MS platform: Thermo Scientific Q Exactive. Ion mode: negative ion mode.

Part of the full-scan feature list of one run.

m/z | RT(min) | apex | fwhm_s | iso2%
393.373 | 2.32 | 1.4e5 | 5 | -
277.145 | 2.33 | 3.5e5 | 6 | -
370.278 | 2.33 | 1.2e5 | 4 | -
348.642 | 2.33 | 1.1e5 | 4 | -
745.501 | 2.33 | 4.7e5 | 5 | -
263.130 | 2.33 | 3.8e5 | 5 | -
747.517 | 2.33 | 3.7e5 | 6 | -
382.332 | 2.33 | 3.4e5 | 4 | -
743.486 | 2.33 | 3.2e5 | 5 | -
339.217 | 2.33 | 3.0e5 | 5 | -
392.317 | 2.33 | 2.6e5 | 5 | -
169.087 | 2.33 | 2.4e5 | 5 | -
379.357 | 2.33 | 2.2e5 | 5 | -
394.332 | 2.33 | 1.9e5 | 4 | -
797.532 | 2.33 | 1.5e5 | 5 | -
783.481 | 2.33 | 1.3e5 | 3 | -
717.469 | 2.33 | 1.2e5 | 4 | -
312.634 | 2.33 | 1.2e5 | 4 | -
527.267 | 2.33 | 1.1e5 | 5 | -
160.914 | 2.33 | 1.1e5 | 8 | -
283.243 | 2.34 | 6.2e5 | 2 | -
368.316 | 2.34 | 3.8e5 | 5 | -
423.220 | 2.34 | 3.1e5 | 4 | -
273.098 | 2.34 | 2.0e5 | 4 | -
693.582 | 2.34 | 1.9e5 | 3 | -
352.330 | 2.34 | 1.6e5 | 3 | -
360.200 | 2.34 | 1.4e5 | 4 | -
250.019 | 2.34 | 5.5e5 | 8 | -
359.296 | 2.34 | 1.9e5 | 4 | -
275.148 | 2.34 | 1.2e5 | 5 | -
301.121 | 2.34 | 1.2e5 | 12 | -
333.279 | 2.35 | 6.1e5 | 6 | -
312.133 | 2.35 | 2.3e5 | 5 | -
255.212 | 2.35 | 1.9e5 | 4 | -
465.267 | 2.35 | 1.8e5 | 3 | -
525.251 | 2.35 | 1.6e5 | 8 | -
150.056 | 2.35 | 1.2e5 | 3 | -
95.980 | 2.35 | 1.1e5 | 24 | -
351.326 | 2.35 | 4.9e5 | 4 | -
325.217 | 2.35 | 3.7e5 | 8 | -
355.166 | 2.35 | 2.7e5 | 4 | -
337.167 | 2.35 | 2.7e5 | 2 | -
350.175 | 2.35 | 2.5e5 | 5 | -
773.532 | 2.35 | 1.9e5 | 6 | -
381.373 | 2.35 | 1.6e5 | 5 | -
168.066 | 2.35 | 1.5e5 | 4 | -
361.311 | 2.35 | 1.4e5 | 3 | -
285.186 | 2.35 | 1.3e5 | 3 | -
512.267 | 2.35 | 1.1e5 | 11 | -
357.279 | 2.36 | 7.9e5 | 5 | -
269.139 | 2.36 | 7.3e5 | 5 | 18
340.329 | 2.36 | 5.7e5 | 5 | -
305.124 | 2.36 | 5.5e5 | 5 | -
322.184 | 2.36 | 5.1e5 | 5 | -
325.311 | 2.36 | 4.5e5 | 6 | -
657.488 | 2.36 | 3.7e5 | 3 | -
345.243 | 2.36 | 3.2e5 | 4 | -
348.141 | 2.36 | 3.2e5 | 5 | -
457.153 | 2.36 | 2.7e5 | 4 | -
316.633 | 2.36 | 2.1e5 | 3 | -
263.013 | 2.36 | 1.9e5 | 5 | -
425.235 | 2.36 | 1.8e5 | 3 | -
263.632 | 2.36 | 1.5e5 | 4 | -
257.227 | 2.36 | 1.4e5 | 5 | -
785.496 | 2.36 | 1.3e5 | 1 | -
473.257 | 2.36 | 1.2e5 | 5 | -
273.185 | 2.36 | 4.7e5 | 6 | -
327.037 | 2.36 | 4.5e5 | 3 | -
335.295 | 2.36 | 3.7e5 | 4 | -
659.502 | 2.36 | 2.0e5 | 4 | -
669.582 | 2.36 | 1.5e5 | 3 | -
250.027 | 2.36 | 1.5e5 | 7 | -
236.105 | 2.36 | 1.1e5 | 2 | -
633.488 | 2.37 | 6.2e5 | 3 | -
593.228 | 2.37 | 4.3e5 | 10 | -
304.068 | 2.37 | 2.7e5 | 3 | -
629.457 | 2.37 | 2.5e5 | 3 | -
323.295 | 2.37 | 2.4e5 | 4 | -
288.609 | 2.37 | 6.6e5 | 6 | -
399.220 | 2.37 | 5.4e5 | 5 | -
285.595 | 2.37 | 3.0e5 | 6 | -
304.064 | 2.37 | 2.7e5 | 4 | -
635.503 | 2.37 | 2.6e5 | 3 | -
615.535 | 2.37 | 2.4e5 | 2 | -
345.281 | 2.37 | 2.0e5 | 3 | -
658.490 | 2.37 | 1.8e5 | 3 | -
637.282 | 2.37 | 1.6e5 | 4 | -
219.175 | 2.37 | 1.4e5 | 15 | -
315.232 | 2.38 | 7.7e5 | 5 | -
605.456 | 2.38 | 5.4e5 | 4 | -
609.488 | 2.38 | 5.4e5 | 5 | -
626.269 | 2.38 | 4.6e5 | 9 | -
468.119 | 2.38 | 4.5e5 | 4 | -
101.061 | 2.38 | 3.2e5 | 29 | -
593.550 | 2.38 | 2.4e5 | 4 | -
93.034 | 2.38 | 2.2e5 | 10 | -
335.653 | 2.38 | 2.1e5 | 3 | -
509.257 | 2.38 | 1.6e5 | 5 | -
403.288 | 2.38 | 1.6e5 | 2 | -
613.519 | 2.38 | 7.3e5 | 4 | -
586.491 | 2.38 | 5.4e5 | 5 | -
225.113 | 2.38 | 3.9e5 | 6 | -
135.971 | 2.38 | 3.1e5 | 7 | -
591.535 | 2.38 | 3.1e5 | 2 | -
634.491 | 2.38 | 2.6e5 | 4 | -
441.267 | 2.38 | 2.3e5 | 3 | -
305.626 | 2.38 | 2.3e5 | 2 | -
138.056 | 2.38 | 2.2e5 | 4 | -
649.614 | 2.38 | 2.1e5 | 3 | -
348.159 | 2.38 | 1.9e5 | 4 | -
73.249 | 2.38 | 1.8e5 | 4 | -
532.302 | 2.38 | 1.8e5 | 3 | -
576.229 | 2.38 | 1.6e5 | 6 | -
348.660 | 2.38 | 1.5e5 | 2 | -
480.278 | 2.39 | 6.2e5 | 5 | -
344.287 | 2.39 | 5.8e5 | 5 | -
363.209 | 2.39 | 3.1e5 | 5 | -
321.044 | 2.39 | 2.3e5 | 4 | -
276.138 | 2.39 | 2.2e5 | 5 | -
365.267 | 2.39 | 1.9e5 | 2 | -
191.180 | 2.39 | 1.7e5 | 4 | -
153.981 | 2.40 | 8.2e5 | 7 | -
335.152 | 2.40 | 4.8e5 | 5 | -
84.951 | 2.40 | 2.8e5 | 5 | -
581.551 | 2.40 | 2.5e5 | 2 | -
201.022 | 2.40 | 2.0e5 | 2 | -
124.991 | 2.40 | 1.8e5 | 3 | -
255.992 | 2.40 | 1.6e5 | 3 | -
271.228 | 2.40 | 1.6e5 | 2 | -
82.954 | 2.40 | 6.7e5 | 4 | -
553.518 | 2.40 | 4.1e5 | 3 | -
341.269 | 2.40 | 3.6e5 | 6 | -
293.248 | 2.40 | 3.4e5 | 6 | -
349.167 | 2.40 | 2.9e5 | 5 | -
320.169 | 2.40 | 2.8e5 | 5 | -
229.958 | 2.40 | 2.7e5 | 3 | -
481.281 | 2.40 | 2.6e5 | 1 | -
590.522 | 2.40 | 2.5e5 | 2 | -
581.457 | 2.40 | 2.5e5 | 3 | -
487.341 | 2.40 | 2.3e5 | 3 | -
209.118 | 2.40 | 2.2e5 | 2 | -
316.236 | 2.40 | 2.1e5 | 3 | -
421.271 | 2.40 | 2.1e5 | 4 | -
182.045 | 2.41 | 7.8e5 | 6 | -
327.959 | 2.41 | 7.4e5 | 5 | -
282.154 | 2.41 | 5.5e5 | 5 | -
393.240 | 2.41 | 5.2e5 | 5 | -
421.298 | 2.41 | 4.2e5 | 6 | -
511.272 | 2.41 | 3.4e5 | 5 | -
366.210 | 2.41 | 3.4e5 | 5 | -
317.249 | 2.41 | 3.1e5 | 7 | -
654.302 | 2.41 | 2.8e5 | 5 | -
95.952 | 2.41 | 2.6e5 | 3 | -
381.058 | 2.41 | 2.4e5 | 3 | -
296.267 | 2.41 | 2.4e5 | 5 | -
243.991 | 2.41 | 2.3e5 | 3 | -
249.185 | 2.41 | 2.3e5 | 4 | -
370.153 | 2.41 | 2.1e5 | 5 | -
233.155 | 2.41 | 6.4e5 | 6 | -
278.221 | 2.41 | 6.1e5 | 5 | -
377.236 | 2.41 | 3.8e5 | 6 | -
309.170 | 2.41 | 3.3e5 | 2 | -
289.110 | 2.41 | 3.2e5 | 5 | -
301.050 | 2.41 | 2.7e5 | 2 | -
199.097 | 2.41 | 2.7e5 | 5 | -
303.607 | 2.41 | 2.2e5 | 5 | -
247.170 | 2.41 | 1.9e5 | 6 | -
569.278 | 2.41 | 1.1e5 | 6 | -
536.475 | 2.42 | 7.9e5 | 4 | -
294.619 | 2.42 | 5.4e5 | 7 | -
297.108 | 2.42 | 2.3e5 | 2 | -
668.280 | 2.42 | 2.0e5 | 5 | -
375.256 | 2.42 | 1.9e5 | 4 | -
189.165 | 2.42 | 1.1e5 | 2 | -
801.491 | 2.42 | 1.1e5 | 4 | -
254.623 | 2.42 | 9.5e5 | 6 | -
578.245 | 2.42 | 3.7e5 | 5 | -
557.456 | 2.42 | 3.3e5 | 5 | -
96.960 | 2.42 | 2.7e5 | 9 | -
275.045 | 2.42 | 2.1e5 | 5 | -
562.491 | 2.43 | 4.5e5 | 4 | -
485.326 | 2.43 | 2.8e5 | 5 | -
446.326 | 2.43 | 2.7e5 | 2 | -
489.324 | 2.43 | 2.7e5 | 1 | -
681.259 | 2.43 | 2.2e5 | 3 | -
670.295 | 2.43 | 2.1e5 | 3 | -
265.217 | 2.43 | 2.0e5 | 6 | -
375.220 | 2.43 | 5.8e5 | 6 | -
275.201 | 2.43 | 4.9e5 | 5 | -
339.253 | 2.43 | 2.8e5 | 5 | -
171.102 | 2.43 | 2.7e5 | 6 | -
249.150 | 2.43 | 2.3e5 | 4 | -
280.088 | 2.43 | 2.3e5 | 5 | -
163.040 | 2.43 | 2.1e5 | 2 | -
280.138 | 2.44 | 3.1e5 | 4 | -
255.630 | 2.44 | 2.7e5 | 3 | -
525.487 | 2.44 | 2.5e5 | 3 | -
255.635 | 2.44 | 2.5e5 | 5 | -
627.274 | 2.44 | 1.5e5 | 2 | -
289.616 | 2.44 | 6.7e5 | 5 | -
